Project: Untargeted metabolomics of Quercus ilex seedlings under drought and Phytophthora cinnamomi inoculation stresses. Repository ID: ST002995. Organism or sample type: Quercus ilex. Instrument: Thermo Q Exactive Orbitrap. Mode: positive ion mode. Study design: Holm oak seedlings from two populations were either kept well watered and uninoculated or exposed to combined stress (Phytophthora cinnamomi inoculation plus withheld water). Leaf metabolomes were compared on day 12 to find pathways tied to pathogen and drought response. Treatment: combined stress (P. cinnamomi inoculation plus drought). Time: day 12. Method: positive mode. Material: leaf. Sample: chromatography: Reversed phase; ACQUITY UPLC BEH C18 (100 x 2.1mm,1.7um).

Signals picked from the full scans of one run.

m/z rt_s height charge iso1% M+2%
371.1671 277 3.9e6 1 16 -
545.1988 277 3.2e6 1 22 -
540.2435 277 2.2e6 - - -
549.1939 277 2.2e6 - - -
265.1407 277 1.7e6 - - -
171.1014 277 1.4e6 - - -
288.2166 277 1.2e6 - - -
469.1674 277 1.2e6 - - -
260.1854 277 9.5e5 - - -
469.1313 277 8.5e5 - - -
203.1276 277 8.5e5 - - -
523.1992 278 4.8e6 1 23 -
501.2170 278 8.2e5 - - -
165.0908 279 8.1e6 1 9 -
302.1959 279 8.0e6 1 16 -
137.0595 279 6.8e6 - - -
535.2509 279 6.7e6 - - -
274.1646 279 3.3e6 - - -
183.1014 279 3.2e6 - - -
133.0646 279 2.7e6 - - -
123.0438 279 2.0e6 - - -
181.0858 279 1.5e6 - - -
341.0904 279 1.3e6 - - -
105.0697 279 1.1e6 - - -
295.0940 279 9.6e5 - - -
213.1121 279 8.7e5 - - -
221.1170 279 8.4e5 - - -
169.1221 280 5.3e6 1 12 -
133.1010 280 3.7e6 - - -
204.1592 280 2.0e6 - - -
407.2623 280 2.0e6 - - -
215.1250 280 1.8e6 - - -
203.0676 280 1.7e6 - - -
271.0850 280 1.0e6 - - -
134.9963 281 4.4e6 - - -
126.0912 281 2.5e6 - - -
563.1729 281 1.5e6 - - -
367.2698 281 1.5e6 - - -
505.1885 281 1.4e6 - - -
473.1988 281 9.6e5 - - -
